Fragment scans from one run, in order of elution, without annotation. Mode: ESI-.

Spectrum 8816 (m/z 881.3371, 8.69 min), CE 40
peak_mz,norm. int.
73.0468,31
73.0978,30
132.0813,29
279.2356,44
300.9978,100
694.2787,32
833.2649,36

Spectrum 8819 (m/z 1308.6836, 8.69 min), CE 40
peak_mz,norm. int.
150.0024,12
158.9516,12
272.0461,10
300.9824,100
301.0230,25
328.0463,11
642.1315,13
709.9082,24
1294.1815,13

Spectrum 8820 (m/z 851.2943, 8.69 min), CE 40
peak_mz,norm. int.
214.1088,100
214.1348,18
266.9832,9
300.9830,32
833.3304,8

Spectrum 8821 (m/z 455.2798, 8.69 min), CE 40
peak_mz,norm. int.
74.9630,6
112.9845,44
114.9892,14
135.0456,11
152.0490,18
152.9964,7
153.0547,41
179.0355,12
227.2038,15
248.9631,9
250.9666,9
300.9998,37
455.2805,100

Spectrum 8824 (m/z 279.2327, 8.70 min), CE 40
peak_mz,norm. int.
238.9963,1
259.0020,1
279.2328,100

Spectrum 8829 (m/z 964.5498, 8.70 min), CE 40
peak_mz,norm. int.
80.0398,15
103.0881,14
112.9856,34
197.1534,11
300.9789,100
710.8719,34

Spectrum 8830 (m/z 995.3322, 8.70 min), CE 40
peak_mz,norm. int.
71.0041,17
82.0092,19
300.9664,70
301.0098,100
545.1454,21
569.2066,18
610.1572,18
710.7333,35
710.8533,23
876.2673,19

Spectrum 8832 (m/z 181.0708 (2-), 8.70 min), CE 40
peak_mz,norm. int.
112.9845,100
181.0732,7

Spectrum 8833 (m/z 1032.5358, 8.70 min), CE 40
peak_mz,norm. int.
112.9853,28
146.8151,21
170.8699,20
300.9843,100
301.0405,24
359.7765,19
373.6888,22
641.4115,21

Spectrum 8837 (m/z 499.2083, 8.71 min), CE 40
peak_mz,norm. int.
78.9578,42
152.9949,100
158.9797,12
171.0059,5
226.9678,10
300.9748,12
301.0171,7
431.2209,65

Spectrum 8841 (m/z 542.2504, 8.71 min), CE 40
peak_mz,norm. int.
78.9579,69
96.9693,7
152.9948,100
174.9782,5
192.9890,5
205.9862,9
228.0840,4
262.0134,8
280.0244,5
300.9941,52
455.2214,11
474.2725,5
542.2503,86

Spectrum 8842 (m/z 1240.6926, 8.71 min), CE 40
peak_mz,norm. int.
214.8528,100
214.8789,61
300.9743,26
399.4789,13
502.2956,26

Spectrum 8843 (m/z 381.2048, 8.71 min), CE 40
peak_mz,norm. int.
75.0243,4
78.9577,43
96.9693,7
146.9618,8
152.9948,100
174.9569,13
176.9618,8
244.9480,6
301.0076,23
313.2411,5
361.0089,5

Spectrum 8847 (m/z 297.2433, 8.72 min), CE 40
peak_mz,norm. int.
92.9274,1
102.9562,1
111.0815,1
112.9584,1
127.1124,1
132.9812,2
149.0101,2
160.9776,2
183.0135,1
190.9936,1
228.9909,2
236.9979,1
253.2572,2
256.9840,2
276.9943,4
279.2368,3
294.1114,1
297.2434,100

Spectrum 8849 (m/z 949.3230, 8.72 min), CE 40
peak_mz,norm. int.
206.0374,27
272.8964,23
300.9961,100
329.8579,26
417.6931,24
808.8785,25

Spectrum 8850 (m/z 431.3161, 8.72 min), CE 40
peak_mz,norm. int.
78.9579,46
96.9685,5
152.9950,100

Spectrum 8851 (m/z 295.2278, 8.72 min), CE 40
peak_mz,norm. int.
86.9933,7
102.9883,7
114.9874,16
130.9828,45
158.9778,100
226.9689,14
226.9936,4
235.0041,4
254.9868,5
266.9883,5
277.2190,7
295.2278,83

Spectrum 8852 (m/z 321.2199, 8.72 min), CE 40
peak_mz,norm. int.
78.9579,67
79.9570,6
209.0944,10
216.2028,14
252.9909,3
300.9951,9
321.2173,100

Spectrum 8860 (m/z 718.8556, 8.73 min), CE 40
peak_mz,norm. int.
100.9538,16
183.0685,19
257.9935,19
282.2555,17
300.9890,100
599.6584,17

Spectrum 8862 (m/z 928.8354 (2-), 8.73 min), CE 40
peak_mz,norm. int.
221.5556,16
226.6019,13
300.9782,100
301.0210,34
408.8249,14
676.0673,14
711.4665,39
1248.0106,14

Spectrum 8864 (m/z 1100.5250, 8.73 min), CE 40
peak_mz,norm. int.
84.0423,24
228.2074,26
301.0031,100
458.8987,23
494.5958,25
536.2886,22
585.1049,24
818.3046,26

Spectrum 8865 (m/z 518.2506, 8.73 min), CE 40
peak_mz,norm. int.
78.9580,48
152.9965,24
159.1087,10
253.2181,52
300.9611,18
301.0027,52
450.2619,100

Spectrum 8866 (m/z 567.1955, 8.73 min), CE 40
peak_mz,norm. int.
50.0211,15
78.9583,29
114.9888,20
130.9836,34
139.9027,16
152.9949,100
158.9778,98
226.9697,50
294.9537,20
300.9929,67
374.2589,19
376.0278,16
431.2255,35
499.2120,22

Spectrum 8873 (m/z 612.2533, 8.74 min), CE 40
peak_mz,norm. int.
54.0218,7
78.9583,10
279.2331,100
300.9671,13
301.0085,28
476.2786,81
544.2716,26

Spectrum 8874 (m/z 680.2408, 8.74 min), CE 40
peak_mz,norm. int.
112.9854,13
279.2325,100
301.0013,82
339.8673,11
476.2752,76
542.0717,14
544.2748,24
604.7996,12

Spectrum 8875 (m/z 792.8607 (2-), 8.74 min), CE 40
peak_mz,norm. int.
112.9846,37
160.4640,7
191.2191,6
214.2376,100
232.7571,6
285.4672,8
301.0034,25
573.8605,8
1146.3821,8
1221.1855,8

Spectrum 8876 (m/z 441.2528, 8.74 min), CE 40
peak_mz,norm. int.
79.9562,5
96.9590,41
122.9763,2
146.9605,5
174.9550,7
300.9680,3
301.0097,4
304.9128,6
441.2527,100

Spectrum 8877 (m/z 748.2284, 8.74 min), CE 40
peak_mz,norm. int.
55.0754,23
73.0888,24
152.9963,27
203.9976,22
255.2352,56
279.2373,100
280.2390,34
281.2512,40
300.9874,84
301.0492,36
476.2822,37
642.4632,28

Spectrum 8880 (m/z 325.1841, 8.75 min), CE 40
peak_mz,norm. int.
170.0045,2
183.0116,26
197.0279,7
257.2150,1
264.9913,2
265.2570,2
301.0008,1
304.9846,2
325.1844,100

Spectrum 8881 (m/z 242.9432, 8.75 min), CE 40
peak_mz,norm. int.
118.9651,14
146.9602,68
174.9554,100
214.1871,6

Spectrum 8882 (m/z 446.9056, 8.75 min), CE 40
peak_mz,norm. int.
118.9664,4
146.9603,45
174.9554,100
242.9434,45
300.9853,8
310.9299,7

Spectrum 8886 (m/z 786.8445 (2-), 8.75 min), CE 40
peak_mz,norm. int.
109.9888,13
156.6417,14
174.9549,31
215.0276,100
215.0545,76
216.8194,14
226.0468,15
300.9993,49
433.5117,16
697.0157,16

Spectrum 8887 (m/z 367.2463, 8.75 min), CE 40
peak_mz,norm. int.
214.0735,19
214.0999,18
299.2594,100
300.9754,9
301.0157,5
326.9923,4
346.9979,4
367.2444,48

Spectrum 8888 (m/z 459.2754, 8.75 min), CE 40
peak_mz,norm. int.
97.9996,28
99.0075,23
127.1088,4
135.0456,7
214.0309,6
214.0680,28
214.1102,15
214.1400,5
299.2053,13
301.0140,6
311.2416,5
355.2307,10
399.2177,100

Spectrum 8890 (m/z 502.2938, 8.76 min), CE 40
peak_mz,norm. int.
78.9578,18
168.0420,4
224.0687,11
277.2171,100
301.0022,5
502.2939,58

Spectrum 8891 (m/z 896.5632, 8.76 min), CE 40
peak_mz,norm. int.
112.9845,85
272.8106,15
300.9879,100
584.6091,16
710.1281,23

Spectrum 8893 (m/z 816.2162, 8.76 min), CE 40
peak_mz,norm. int.
66.0347,17
279.2389,26
293.7056,16
300.9739,100
301.0166,39
416.1926,18
710.2938,44

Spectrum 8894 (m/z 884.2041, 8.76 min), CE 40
peak_mz,norm. int.
186.8080,20
203.1125,19
206.9722,19
300.9654,33
301.0073,100
370.1592,20
464.5681,20

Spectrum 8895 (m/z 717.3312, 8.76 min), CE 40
peak_mz,norm. int.
255.2352,23
256.2381,15
281.2213,12
281.2524,36
282.2549,26
300.9901,100
607.6541,10
710.8729,23

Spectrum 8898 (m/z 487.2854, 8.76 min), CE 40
peak_mz,norm. int.
80.1154,3
86.9696,3
114.9388,3
177.9834,3
288.9836,4
300.9824,27
487.2850,100

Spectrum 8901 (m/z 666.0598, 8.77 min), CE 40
peak_mz,norm. int.
74.0061,4
99.9249,4
179.0109,5
184.0400,27
221.0646,7
248.0514,4
249.0581,5
300.9831,11
301.0229,4
329.1573,2
359.0081,5
666.0604,100

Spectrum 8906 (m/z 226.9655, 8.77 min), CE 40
peak_mz,norm. int.
70.9981,4
86.9935,7
102.9885,9
114.9875,17
130.9825,71
140.9961,5
142.9933,10
158.9777,100
159.0082,4
163.0004,7
178.9940,9
206.9897,10
207.0097,4
213.8451,23
213.8714,18

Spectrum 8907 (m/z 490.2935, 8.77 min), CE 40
peak_mz,norm. int.
78.9586,11
224.0709,4
265.2176,43
279.2332,100
300.9584,5
300.9941,17
490.2937,45

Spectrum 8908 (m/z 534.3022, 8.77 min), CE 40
peak_mz,norm. int.
69.9376,6
78.9421,6
150.1494,6
161.0699,7
279.2331,100
300.9913,54
312.2905,66
417.5132,8
476.2795,35

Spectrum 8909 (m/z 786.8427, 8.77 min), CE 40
peak_mz,norm. int.
99.9642,11
134.8656,13
216.0764,24
216.1013,100
300.9709,14
301.0060,26
382.8383,12
484.8727,12

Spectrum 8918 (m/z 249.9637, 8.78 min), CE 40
peak_mz,norm. int.
90.9690,4
112.9845,100
113.9880,95
181.9777,6
205.1608,8
206.1637,7

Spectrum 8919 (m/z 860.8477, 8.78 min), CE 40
peak_mz,norm. int.
78.9584,12
214.7676,10
214.7898,100
282.1647,8
300.9863,28

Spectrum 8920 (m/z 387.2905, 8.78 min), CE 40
peak_mz,norm. int.
80.9648,3
96.8898,2
105.1103,2
112.9845,18
114.9900,7
223.0016,2
227.1250,2
249.2264,3
300.9782,8
327.0044,2
346.9966,3
383.6518,2
387.2907,100

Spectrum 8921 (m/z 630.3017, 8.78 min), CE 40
peak_mz,norm. int.
112.9856,60
119.9150,28
155.8865,28
233.0445,30
300.9769,100
336.3425,31
513.8475,30
528.4463,30
546.8463,29

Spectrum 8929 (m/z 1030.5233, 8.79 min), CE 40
peak_mz,norm. int.
95.0602,18
112.9851,29
115.1070,20
224.0486,19
265.9079,21
300.9610,45
301.0029,100
319.7832,22
367.4107,23
711.0281,34

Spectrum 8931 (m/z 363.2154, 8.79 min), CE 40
peak_mz,norm. int.
59.0126,30
114.9880,16
130.9827,43
158.9778,100
226.9659,44
295.2278,74
301.0019,16
322.9948,6
363.2137,29

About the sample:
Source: Triticum aestivum
Mass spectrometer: Thermo Q Exactive HF-X Orbitrap
Material: grain
Strain: Zhoumai 22
Method: negative polarity, C18
Extract: 80% methanol
Run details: chromatography: Reversed phase; Thermo Hypersil GOLD C18 (100 x 2.1mm, 1.9um); sample source: wheat grains
Project: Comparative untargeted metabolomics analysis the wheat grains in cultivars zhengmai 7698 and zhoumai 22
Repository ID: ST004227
